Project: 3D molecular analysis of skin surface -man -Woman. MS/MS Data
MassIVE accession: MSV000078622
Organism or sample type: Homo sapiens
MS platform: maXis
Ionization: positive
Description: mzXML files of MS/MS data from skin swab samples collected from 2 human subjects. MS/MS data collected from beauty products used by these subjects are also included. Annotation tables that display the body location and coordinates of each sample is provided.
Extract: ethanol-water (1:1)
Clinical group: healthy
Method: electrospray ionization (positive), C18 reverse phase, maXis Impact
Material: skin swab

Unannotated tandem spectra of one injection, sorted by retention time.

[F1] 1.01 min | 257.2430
95.0879:252;103.0724:396;108.9991:315;117.0902:459;121.1151:333;133.0852:405;134.9724:360;143.8569:495;153.0493:297;173.1503:387;202.0430:495;213.9166:333;220.2182:360;239.1454:333;255.1864:225;257.2444:999

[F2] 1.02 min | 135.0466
105.0745:999

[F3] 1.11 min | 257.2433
118.0917:297;167.0951:158;187.1690:202;216.8758:120;225.1428:247;225.1965:215;234.9290:291;236.1509:259;237.1552:436;239.1117:253;239.1363:209;239.9126:373;240.1284:316;257.2437:999

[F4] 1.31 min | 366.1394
183.8561:832;231.0402:500;245.9991:937;250.7292:687;253.9035:999;259.8688:749;323.1494:895;350.8876:687;358.7457:645;359.2473:895;362.6808:520;362.8818:395

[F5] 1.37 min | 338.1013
123.1099:722;124.8674:645;175.0606:369;196.1372:200;208.0939:784;221.1497:599;244.9888:415;267.0536:522;294.0154:446;294.9888:476;311.0568:415;318.8844:369;334.9552:292;336.1803:415;338.1031:999

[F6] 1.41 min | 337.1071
97.0975:307;98.9676:185;109.1030:136;164.9305:226;179.8782:267;183.0904:127;188.1531:289;207.9388:167;234.1028:181;239.0191:149;247.1398:203;279.2404:235;293.1592:149;294.2234:203;319.0904:194;319.2149:199;321.7554:217;337.1033:999

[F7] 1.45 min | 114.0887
112.2416:148;114.0918:999

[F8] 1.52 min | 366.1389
86.9143:661;120.9838:322;205.0931:548;234.0787:854;262.2617:999;275.8353:741;293.0505:903;304.9790:484;324.9698:484;363.1021:371

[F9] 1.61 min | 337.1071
197.1252:21;226.1593:100;227.8716:107;228.9485:114;243.0953:168;248.9519:36;258.9681:161;263.0067:82;292.1856:96;299.3395:46;312.8744:21;317.1595:93;319.1653:153;319.2898:132;322.2378:111;335.2395:78;337.1057:999

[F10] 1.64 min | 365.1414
93.8864:117;103.8538:95;116.9135:117;164.9892:81;183.0997:97;186.9727:135;197.0020:83;209.1113:77;216.1492:113;221.2116:106;226.0243:99;243.0981:81;253.0318:81;255.2593:86;279.2502:88;325.1558:95;326.3521:90;365.1366:999

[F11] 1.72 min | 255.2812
103.0764:735;135.0532:792;145.1152:698;156.9369:754;173.9587:867;182.2214:603;218.8791:754;219.2090:923;231.0490:829;234.1087:641;237.0689:698;239.1389:829;241.1067:999;252.9431:754

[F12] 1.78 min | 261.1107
96.9976:892;116.9331:714;120.9794:749;124.9654:856;143.1227:339;146.9868:910;153.9149:999;174.0430:820;175.0580:802;207.9447:589;215.0419:446;216.9901:553;224.1672:892;237.9773:535;239.8324:839;241.0422:892;244.1671:571;246.0368:571

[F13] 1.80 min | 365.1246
101.9620:636;180.0837:999;264.0435:954;318.9872:568;334.8529:318;345.1101:772;362.0706:522;363.2115:795

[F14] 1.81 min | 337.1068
225.1126:48;227.9405:202;251.0128:127;255.1035:131;270.8660:149;271.0953:210;312.0508:136;316.1320:136;331.9056:193;334.7000:39;335.2209:171;337.1064:999

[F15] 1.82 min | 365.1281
89.9367:999;164.0471:705;168.1023:705;168.8851:568;230.0880:823;233.0623:744;233.1747:705;251.0348:783;260.0034:411;264.8948:940;267.2225:588;273.0717:823;305.9351:842;349.0591:470;349.2785:548

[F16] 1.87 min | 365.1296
141.0347:849;154.0974:792;206.9352:999;263.0223:698;293.1588:547;295.1900:434;311.7201:603;337.1511:566;341.2346:641;349.3155:716;362.9457:754;363.4123:849

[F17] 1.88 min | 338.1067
155.7945:113;171.6875:999;316.7867:622

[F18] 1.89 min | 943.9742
249.1435:277;251.1235:361;310.9130:327;432.7013:269;481.1173:143;513.1180:252;541.0167:395;624.8922:260;683.9246:395;761.9103:269;776.0563:218;811.1031:319;812.0161:327;812.8727:210;836.0062:126;943.9669:999

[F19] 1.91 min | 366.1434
190.1597:535;194.0189:821;204.9819:713;224.2179:517;245.0543:839;245.2319:732;262.8486:375;269.9041:803;283.1288:732;304.8885:535;321.1205:428;336.8924:999;346.7023:303;348.8960:107;349.2232:660;361.3253:232;361.8969:410

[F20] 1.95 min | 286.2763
138.9156:407;160.9292:536;200.0140:721;205.1927:795;234.1942:999;242.9773:610;244.9856:185;263.0034:962;266.2638:536;268.0107:555;268.1476:777;280.2125:111;284.0940:721;284.1510:888;284.2685:592

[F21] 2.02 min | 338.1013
189.0004:491;244.9170:999;257.9536:606;263.1001:769;263.9046:164;268.9727:573;288.1677:426;290.8125:491;300.2111:688;331.2172:573;336.2567:589

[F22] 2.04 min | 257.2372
95.0841:566;103.0765:749;109.0990:583;139.0729:633;143.1537:982;169.9761:549;182.9101:599;198.9739:533;207.1647:549;209.0541:832;213.9313:999;217.0370:566;219.2064:766;237.2257:666;238.2230:566;239.1978:533;240.0050:716;241.1967:566

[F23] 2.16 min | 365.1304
169.0663:184;300.9150:94;319.8552:116;321.1344:113;321.2414:120;342.1658:173;363.2611:113;365.1353:999

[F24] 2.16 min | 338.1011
181.0787:954;225.1544:999;227.1209:710;276.2218:777;313.1981:710;332.0072:977

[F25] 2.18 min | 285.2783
103.0847:253;117.0968:320;129.1291:253;133.0785:343;157.1169:418;159.1367:276;187.1663:261;205.1901:268;214.0741:261;215.2084:336;228.9848:261;229.1897:358;229.2228:313;239.0103:283;247.0839:306;265.9038:291;271.2696:440;285.2794:999

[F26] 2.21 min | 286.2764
103.0746:491;131.1089:229;135.1113:868;143.1109:851;187.1691:442;195.1769:688;196.1820:573;201.0148:671;202.1904:360;216.0882:556;230.8984:999;244.9922:606;263.0134:541;269.0059:475;284.1548:229

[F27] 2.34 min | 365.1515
123.0305:415;195.0905:676;250.7861:477;284.0639:661;298.6958:430;317.1240:584;322.2770:999;324.0231:707;332.3666:569;347.1990:477;352.1117:907;363.2536:676

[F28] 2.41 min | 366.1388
213.9109:266;234.0787:281;249.1624:266;253.1019:355;264.7916:215;282.7305:348;298.7854:259;316.0652:222;318.8384:185;319.0765:177;323.1604:259;332.1564:318;344.8703:244;350.2693:370;357.3789:274;357.8945:192;362.8328:185;366.1335:999

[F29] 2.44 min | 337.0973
151.1448:844;165.0612:638;173.0626:999;181.0899:810;187.1011:758;200.0143:689;215.9538:741;225.1281:930;244.9985:913;257.2386:638;263.0135:620;277.9918:844;295.1295:723;300.8604:689;301.1090:672;313.1706:706;321.2172:706;335.1853:741

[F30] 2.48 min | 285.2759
107.0864:768;111.0766:278;115.0787:453;125.1055:546;151.0124:250;155.1842:324;167.0024:462;196.0591:278;209.1950:389;215.1936:287;220.0175:398;223.2086:324;233.1081:305;237.0478:472;265.2451:333;274.0299:287;283.1502:999;283.1790:462

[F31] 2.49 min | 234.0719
175.0790:320;198.9317:999;221.0017:245

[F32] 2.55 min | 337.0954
160.9874:924;178.9906:829;199.9916:999;201.0626:867;225.1069:584;228.9606:565;234.0513:660;237.0204:773;239.1240:717;246.9806:773;254.0464:584;271.1056:792

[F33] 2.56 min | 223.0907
105.0664:425;149.1181:512;159.9631:587;166.9485:649;183.0583:162;198.1354:812;204.8793:75;205.8091:437;207.1333:662;221.0344:412;221.0817:487;223.0946:999

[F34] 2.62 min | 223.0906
101.9862:596;109.1135:666;113.0973:596;133.0875:491;139.9615:771;141.9488:719;151.1054:999;152.9509:841;170.1836:245;172.1131:806;177.9693:719;180.9423:649;181.0895:894;183.0097:508;206.0946:649;207.1389:789;211.0588:771;221.0904:613

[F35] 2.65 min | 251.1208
107.9667:764;109.0614:489;117.9985:764;135.0555:548;138.0418:744;151.0954:646;155.0774:862;208.9386:979;209.9439:725;213.1079:803;217.0191:783;228.0275:725;229.9914:999;233.1778:548;249.1054:822

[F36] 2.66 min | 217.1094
158.0910:549;163.1612:616;165.0352:816;174.0611:466;176.9934:500;183.1064:999;186.0702:633;187.9237:599;195.0541:966;201.1046:549;215.0827:599;215.1113:633;215.1151:566;215.1269:749

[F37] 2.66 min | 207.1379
100.0616:666;121.1478:999;137.8338:105;169.0843:456;186.9509:894;189.1234:683;193.9465:666;205.0853:701;205.1297:631;205.1554:771

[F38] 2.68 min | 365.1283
117.0944:648;178.1711:814;199.8337:648;212.8581:111;214.9891:999;228.8760:832;259.1793:481;275.0553:611;301.9966:185;317.0563:555;317.1910:518;319.1045:500;323.2207:684;333.8375:518;337.1624:592;350.4215:814;358.3987:426;363.1546:795

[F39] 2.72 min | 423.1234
83.0231:241;119.0474:245;125.0520:227;139.0420:223;140.0438:223;153.0492:200;165.0480:218;177.0517:209;207.0614:200;222.0858:200;223.0954:186;237.9556:209;259.0608:227;267.8868:250;280.1790:186;291.0888:999;292.0941:413;293.0978:182

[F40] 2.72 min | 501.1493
114.0773:529;140.0650:999;154.9263:705;169.0999:842;189.0222:959;224.7783:901;261.1054:646;271.1412:607;277.1720:842;283.1519:333;297.1873:372;411.0883:587;416.0629:529;469.0954:509;499.0048:587

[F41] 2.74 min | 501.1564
183.0581:154;189.0442:141;207.0099:182;208.0106:295;223.0599:164;281.1060:150;281.1428:141;285.1584:182;307.1933:213;331.2064:123;337.1077:168;350.0976:145;378.9692:145;386.0265:204;424.9442:141;437.1882:136;499.2718:145;501.1540:999

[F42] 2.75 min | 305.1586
104.0751:459;107.0505:322;125.0209:266;137.0565:725;152.0659:266;171.0207:354;172.9470:370;175.0368:306;175.0684:330;195.0988:411;253.1555:330;259.0590:491;265.0116:298;265.1023:403;267.0536:346;285.1198:475;303.0803:354;305.1546:999

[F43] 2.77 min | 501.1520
150.0600:135;155.0230:188;197.0469:118;222.1096:129;225.0171:135;228.0878:118;255.9340:152;281.1026:191;299.0569:118;338.0182:115;347.0578:129;362.9575:129;406.0915:115;411.1045:123;422.6863:149;443.1846:118;498.9960:160;501.1562:999

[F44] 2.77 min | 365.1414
123.1585:629;159.0385:645;183.0796:500;186.0811:612;199.1085:564;207.0586:451;233.2417:97;251.1107:999;315.9445:741;321.1107:822;325.1201:451;333.0235:854;363.1585:435;363.1926:564

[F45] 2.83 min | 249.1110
101.0176:685;113.1396:862;119.0474:862;143.0845:862;145.0865:979;187.0598:627;192.7787:529;204.0793:999;212.9076:705;215.0796:783;228.2291:548;229.0718:999;230.1424:901;233.0077:744;247.0804:568;247.1304:568;249.1141:842

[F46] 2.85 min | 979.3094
228.0637:219;359.1226:298;451.0504:204;465.5542:219;479.1236:209;501.1562:999;706.5049:214;714.1384:189;759.6366:194;801.2183:234;808.7231:229;809.2043:214;811.3459:204;820.5620:259;935.2203:194;942.9604:253;959.0539:204;976.2224:214

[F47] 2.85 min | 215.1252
95.0704:711;103.0501:620;117.0556:636;127.0116:999;127.0722:590;131.0448:515;148.8093:91;153.0123:484;194.0520:636;195.0931:605;196.1008:500;197.1501:741;207.0786:424;213.1312:863;215.1233:681

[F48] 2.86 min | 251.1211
95.0899:154;113.9648:212;160.0594:167;165.0482:122;193.9774:181;216.9286:176;223.1403:167;229.0720:221;232.0732:113;241.9949:203;242.1095:158;249.0996:158;249.1373:158;249.1781:176;251.1227:999

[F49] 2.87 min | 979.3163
154.1051:400;189.0854:328;323.0494:400;325.0882:320;340.0158:400;412.1346:376;421.1864:360;434.1019:288;479.1417:280;487.1565:336;496.2172:392;501.1553:999;502.1674:807;503.1668:312;514.1556:384;518.9551:336;688.0899:320;819.7423:384

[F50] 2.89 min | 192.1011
134.0560:180;137.9906:275;138.0607:270;139.9804:202;149.0645:225;150.0913:303;151.0883:196;163.1080:152;165.9264:270;175.0212:168;182.0739:286;190.1049:298;190.1350:258;192.0981:999

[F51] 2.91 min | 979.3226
181.0574:333;208.9677:333;313.1173:378;321.2095:288;329.0692:324;385.9836:297;411.0281:342;465.0909:315;483.1100:297;501.1545:999;501.3021:333;503.1725:387;533.1198:531;593.1832:459;749.2448:351;764.1808:351;974.9116:351;977.4488:414

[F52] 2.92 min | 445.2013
109.0636:360;175.0659:328;177.0068:434;184.9481:360;231.0554:352;241.0947:344;247.1286:344;253.1398:385;265.1453:999;266.1451:360;280.1559:581;336.1073:369;347.1062:393;349.1078:483;371.2482:434;378.1407:450;411.2379:336;411.2662:369

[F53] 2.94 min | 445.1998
83.0721:430;111.0744:374;188.1176:374;193.0967:447;199.1058:357;217.0164:317;217.1131:300;228.7767:333;247.1289:317;255.0528:357;261.0670:398;265.1431:999;266.1566:309;425.1576:382;443.1459:414;443.1628:300;443.2267:333;443.2602:487

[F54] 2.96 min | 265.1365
95.0860:824;124.0415:666;139.0776:754;144.0576:648;157.0619:736;180.8888:648;189.0881:683;198.0961:666;201.1218:876;203.1536:701;205.0930:999;207.0989:824;207.9017:754;227.0581:701;227.1121:701;237.1061:648;249.1166:771;250.1246:648

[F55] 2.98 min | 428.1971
184.0748:436;193.0912:551;222.1482:494;223.0658:482;249.0460:517;251.1234:999;263.1389:551;265.1442:597;276.9800:540;281.0861:448;287.1281:482;301.0498:551;318.0887:563;359.2058:425;425.2562:551;426.1267:597;426.1678:597;426.2063:999

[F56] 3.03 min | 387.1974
113.0573:276;133.0816:250;138.1029:270;149.0938:263;155.0109:283;161.1315:355;177.1156:302;207.1366:999;209.1551:368;223.1328:348;233.0810:270;354.0269:368;364.1004:296;367.3472:250;368.2289:256;371.2283:480;371.2352:256;385.0891:283

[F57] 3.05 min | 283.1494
86.9441:238;105.0706:174;107.0919:191;125.0123:170;135.0790:200;152.0466:174;165.0955:225;187.9897:187;188.0607:251;201.1899:204;243.2384:187;248.0988:196;254.8532:183;255.0407:225;265.1366:319;266.1377:357;281.1338:404;283.1489:999

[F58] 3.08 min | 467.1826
139.0378:211;181.0470:251;183.0692:188;215.0567:234;225.0743:234;267.1257:263;283.0521:200;283.1556:183;284.1549:194;325.1316:285;335.0687:183;355.8908:280;391.1789:234;425.0804:234;429.1032:200;446.2538:257;449.0880:188;467.1869:999

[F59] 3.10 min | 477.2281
107.0454:473;141.0963:412;155.0701:298;173.0569:342;212.0835:438;218.0819:412;246.0833:307;251.1201:350;265.1508:438;268.0757:359;270.9807:307;295.1048:430;415.2513:324;428.1998:403;474.5731:412;475.0999:342;475.1369:648;477.2316:999

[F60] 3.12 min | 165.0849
105.0315:582;106.0396:619;124.0103:670;125.9841:670;137.0660:557;139.1102:455;149.0983:379;163.0762:759;163.1078:480;163.1510:253;165.0821:999
